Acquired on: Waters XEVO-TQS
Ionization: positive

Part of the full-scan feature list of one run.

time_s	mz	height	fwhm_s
401	359.337	9.4e5	22
401	348.840	8.2e5	38
404	348.200	3.1e6	60
404	345.704	1.6e6	51
404	278.498	1.3e6	47
404	315.941	1.0e6	16
404	262.881	1.0e6	70
404	507.957	9.5e5	22
404	330.854	7.2e5	16
407	429.870	1.8e6	19
407	348.264	1.7e6	47
407	363.945	1.3e6	66
407	430.702	1.2e6	28
407	274.978	1.2e6	123
407	261.217	8.6e5	13
407	279.330	8.5e5	32
407	287.075	8.2e5	47
410	334.055	1.6e6	104
410	346.216	1.0e6	22
410	260.833	1.0e6	19
410	527.798	1.0e6	47
410	228.958	8.8e5	38
410	432.175	7.8e5	35
414	227.678	2.0e6	111
414	303.204	1.3e6	19
414	166.937	1.0e6	13
414	301.668	8.6e5	22
414	456.881	8.5e5	35
414	432.239	8.5e5	22
417	287.715	1.9e6	28
417	385.579	1.4e6	51
417	288.099	1.1e6	22
417	500.852	9.8e5	16
417	275.234	8.6e5	51
417	247.008	7.0e5	35
420	431.919	1.6e6	47
420	229.086	1.5e6	38
420	261.089	1.5e6	28
420	119.574	1.3e6	32
420	333.735	1.1e6	44
420	264.865	1.0e6	35
420	313.893	1.0e6	22
420	359.593	9.9e5	57
420	500.980	9.0e5	22
420	425.774	8.9e5	25
423	228.190	2.4e6	16
423	363.689	1.6e6	38
423	333.799	1.4e6	54
423	287.011	1.1e6	35
423	500.596	1.0e6	25
423	262.945	9.6e5	28
423	231.903	9.3e5	32
423	361.193	8.1e5	32
423	302.756	7.9e5	19
423	224.030	7.9e5	19
426	346.088	1.3e6	92
426	360.681	1.2e6	22
426	315.109	9.9e5	25
426	288.995	9.2e5	38
426	315.877	8.9e5	28
426	359.785	7.1e5	35
429	347.816	3.2e6	95
429	286.883	1.7e6	35
429	344.680	7.7e5	19
432	313.957	1.6e6	22
432	359.529	1.5e6	16
432	431.791	1.3e6	28
432	345.576	1.3e6	41
432	289.059	1.3e6	111
432	386.667	1.2e6	28
432	286.627	1.1e6	13
432	301.732	7.6e5	32
436	231.263	2.6e6	89
436	360.937	1.3e6	32
436	223.774	1.1e6	70
436	435.119	1.1e6	35
439	347.496	2.1e6	244
439	430.254	8.5e5	32
442	230.750	3.8e6	76
442	230.686	3.7e6	85
442	359.209	2.4e6	22
442	348.008	2.4e6	240
442	145.048	1.3e6	85
442	332.071	1.0e6	16
442	329.830	1.0e6	32
442	277.922	8.1e5	32
445	360.809	1.5e6	16
445	333.863	1.4e6	47
445	232.031	1.2e6	35
445	429.870	1.1e6	44
445	313.765	1.1e6	25
445	231.711	1.0e6	73
445	527.926	8.9e5	19
448	230.558	3.4e6	57
448	345.960	1.6e6	28
448	121.622	1.5e6	44
448	508.021	1.4e6	19
448	286.755	1.3e6	19
448	432.623	1.2e6	16
448	286.947	1.1e6	54
448	232.095	1.0e6	28
451	347.688	2.8e6	60
451	347.880	2.6e6	70
451	122.262	2.4e6	22
451	337.191	1.3e6	95
451	432.175	1.3e6	13
451	363.561	1.3e6	85
451	274.722	1.1e6	22
451	350.952	9.2e5	32
451	425.838	8.4e5	47
451	333.671	8.3e5	70
451	385.515	8.2e5	28
451	373.162	7.9e5	19
451	347.304	7.4e5	38
451	352.808	7.2e5	32
451	313.509	6.6e5	22
455	230.814	3.9e6	95
455	363.753	1.5e6	54
455	118.806	9.3e5	47
455	358.441	8.4e5	19
458	231.327	2.0e6	60
458	144.728	1.1e6	38
458	276.770	9.9e5	22
458	345.000	8.3e5	16
458	319.142	7.8e5	35
461	231.007	3.6e6	95
461	230.494	2.1e6	51
461	303.012	8.2e5	22
464	278.498	1.0e6	25
467	230.942	4.6e6	76
467	231.199	4.3e6	70
467	230.878	3.8e6	108
467	231.134	3.6e6	98
467	347.624	2.3e6	158
467	344.744	1.4e6	28
467	229.214	1.4e6	28
467	364.201	1.4e6	35
467	225.758	1.2e6	35
467	119.190	1.2e6	44
467	364.073	1.1e6	19
467	364.137	9.3e5	66
470	228.126	3.1e6	28
470	312.357	1.2e6	44
470	185.691	7.0e5	25
474	261.089	1.7e6	54
474	228.254	1.6e6	19
474	417.069	7.8e5	22
477	478.514	1.4e6	35
477	312.293	1.2e6	57
477	262.817	9.6e5	28
480	363.625	1.6e6	66
480	311.525	1.1e6	19
480	260.769	9.5e5	41
483	364.009	2.9e6	13
483	224.030	1.2e6	47
483	314.213	1.0e6	19
483	186.011	9.0e5	41
486	432.047	1.6e6	120
486	434.799	1.3e6	28
486	434.927	1.0e6	32
486	223.774	1.0e6	28
486	390.699	9.2e5	28
486	505.909	7.0e5	32
489	146.712	1.5e6	41
489	274.850	1.4e6	25
489	434.607	1.1e6	32
489	274.914	9.4e5	66
493	431.599	9.1e5	47
496	276.898	1.5e6	25
496	223.838	1.3e6	51
496	225.886	1.3e6	41
496	435.055	1.0e6	41
496	279.778	9.4e5	25
499	434.863	2.0e6	16
499	432.239	2.0e6	19
499	346.088	1.5e6	79
499	346.216	1.2e6	35
499	278.498	1.1e6	41
499	435.119	1.1e6	32
499	293.924	9.6e5	16
499	431.727	8.4e5	22
502	227.614	1.3e6	32
502	182.043	1.3e6	47
502	283.875	1.2e6	25
502	319.142	1.1e6	16
502	294.820	8.5e5	32
505	191.707	3.8e6	123
505	191.579	2.8e6	35
505	261.153	1.6e6	41
505	337.703	1.4e6	25
505	434.991	1.4e6	35
505	276.962	1.3e6	41
508	258.721	1.7e6	63
508	197.532	1.7e6	85
508	318.630	1.6e6	41
508	160.601	1.4e6	47
508	314.725	1.2e6	22
508	164.953	1.1e6	44
508	172.058	1.0e6	32
508	432.175	1.0e6	51
508	313.061	7.7e5	19
512	191.963	3.4e6	70
512	149.656	2.3e6	25
512	192.283	2.1e6	63
512	257.633	1.8e6	57
512	431.919	1.7e6	38
512	279.266	1.5e6	63
512	312.933	1.4e6	41
512	167.961	1.2e6	41
512	224.094	1.1e6	38
512	182.107	9.4e5	60
515	192.027	4.7e6	38
515	228.062	1.9e6	44
515	314.149	1.8e6	47
515	182.171	1.7e6	70
515	167.833	1.5e6	63
515	118.421	1.4e6	76
515	160.985	1.3e6	38
515	294.884	1.3e6	19
515	176.858	1.2e6	22
515	222.878	1.2e6	19
515	193.179	1.1e6	13
515	168.217	1.1e6	25
515	346.280	1.0e6	25
515	177.114	1.0e6	22
515	505.652	9.8e5	57
515	363.881	9.3e5	16
518	120.726	3.4e6	32
518	363.689	1.5e6	98
518	277.026	1.5e6	38
518	167.641	1.3e6	28
518	258.081	1.3e6	95
518	226.078	1.3e6	32
518	181.787	1.2e6	28
518	257.441	9.8e5	25
521	257.761	1.8e6	66
521	478.706	1.7e6	47
521	181.659	1.4e6	38
521	312.869	1.2e6	47
524	257.889	2.4e6	19
524	347.560	2.2e6	142
524	479.026	1.6e6	70
524	150.104	1.6e6	76
524	408.365	1.5e6	63
524	168.089	1.5e6	35
527	279.202	1.7e6	123
527	146.584	1.5e6	95
527	505.588	1.4e6	16
527	225.758	1.3e6	54
527	158.745	1.2e6	35
527	478.770	9.2e5	73
531	407.981	3.5e6	266
531	164.697	1.4e6	22
531	408.429	1.0e6	38
534	120.598	2.8e6	66
534	150.168	2.4e6	70
534	364.137	2.2e6	41
534	167.385	1.9e6	57
534	345.832	1.8e6	111
534	258.785	1.4e6	47
534	363.945	1.2e6	101
534	171.162	1.2e6	22
534	262.753	1.1e6	35
537	191.835	3.8e6	155
537	257.569	2.6e6	70
537	276.514	1.8e6	32
537	147.096	1.7e6	82
537	293.539	1.6e6	25
537	312.677	1.4e6	35
537	364.009	1.3e6	35
537	176.986	1.3e6	28
537	479.218	1.2e6	32
537	259.873	1.1e6	22
537	181.595	1.0e6	28
540	336.999	3.2e6	57
540	191.771	3.2e6	199
540	159.001	1.6e6	79
540	318.950	1.5e6	63
540	192.795	1.2e6	28
540	314.213	1.2e6	22
540	176.666	1.2e6	32
540	258.977	1.1e6	51
540	225.822	1.1e6	47
543	122.326	2.1e6	79
543	364.073	1.8e6	47
543	318.758	1.5e6	54
543	336.487	1.5e6	25
543	434.863	1.5e6	60
543	165.209	1.5e6	35
543	364.265	1.3e6	35
543	313.445	1.2e6	70
546	337.063	2.9e6	364
546	407.661	2.5e6	149
546	170.970	1.9e6	19
546	431.855	1.8e6	25
546	164.761	1.8e6	54
546	189.019	1.6e6	108
546	146.520	1.4e6	51
546	434.671	1.4e6	25
546	313.381	1.4e6	22
546	363.817	1.3e6	19
546	312.805	1.2e6	38
550	197.852	2.4e6	104
550	197.724	1.9e6	95
550	345.768	1.8e6	196
550	347.432	1.7e6	44
550	258.017	1.6e6	101
550	197.468	1.6e6	25
550	227.806	1.6e6	79
550	435.055	1.3e6	38
550	223.070	1.2e6	25
550	225.886	1.1e6	54
550	223.134	1.0e6	25
550	277.090	9.9e5	38
553	260.897	2.6e6	370
553	478.898	2.3e6	47
553	261.025	2.2e6	41
553	260.449	2.1e6	22
553	505.844	1.7e6	66
553	150.744	1.5e6	57
556	295.012	1.8e6	70
556	257.761	1.7e6	57
556	432.111	1.6e6	152
556	169.690	1.5e6	44
559	121.174	3.4e6	95
559	182.107	1.7e6	28
559	198.172	1.6e6	16
559	161.177	1.6e6	70
559	170.842	1.6e6	95
559	407.469	1.6e6	108
559	160.665	1.5e6	47
559	431.919	1.2e6	60
562	336.871	3.0e6	275
562	197.660	2.2e6	79
562	121.238	2.2e6	47
562	408.365	1.9e6	38
562	234.975	1.6e6	22
565	121.622	3.5e6	32
565	260.641	2.2e6	108
565	260.385	2.1e6	28
565	431.599	1.6e6	47
565	295.780	1.4e6	63
565	150.680	1.4e6	25
565	223.838	1.3e6	54
565	188.763	1.2e6	47
565	181.659	1.2e6	25
565	363.881	1.2e6	41
565	276.770	1.0e6	25
565	319.078	1.0e6	35
569	149.400	2.9e6	19
569	165.145	1.7e6	139
569	181.851	1.3e6	57
569	257.697	1.3e6	51
569	274.978	1.2e6	57
569	478.578	1.2e6	16
569	505.780	9.7e5	19
572	151.128	1.9e6	92
572	170.906	1.8e6	28
572	431.983	1.6e6	95
572	506.101	1.5e6	19
572	435.247	1.5e6	28
572	176.794	1.3e6	54
572	193.051	1.3e6	16
572	409.005	1.0e6	25
575	198.108	2.6e6	19
575	260.705	1.9e6	155
575	176.858	1.9e6	28
575	293.732	1.4e6	89
575	223.966	1.4e6	41
575	262.753	1.4e6	35
575	434.927	1.3e6	16
575	78.610	1.2e6	25
575	151.064	1.2e6	38
578	120.790	2.8e6	133
578	121.558	2.4e6	28
578	312.229	2.1e6	123
578	257.953	1.8e6	95
578	201.052	1.7e6	44
578	159.065	1.6e6	98
578	435.183	1.5e6	35
578	117.525	1.4e6	22
578	176.922	1.4e6	54
578	479.026	1.3e6	32
578	153.816	1.3e6	51
581	363.753	2.1e6	108
581	192.987	1.9e6	79
581	432.175	1.9e6	70
581	311.525	1.8e6	47
581	478.642	1.4e6	19
581	158.681	1.4e6	38
581	227.678	1.3e6	25
581	415.085	1.0e6	32
584	119.446	4.5e6	266
584	408.109	3.9e6	38
584	164.697	2.5e6	35
584	198.044	2.2e6	104
584	312.357	1.7e6	32
584	224.030	1.7e6	22
584	160.729	1.5e6	47
588	345.704	2.2e6	73
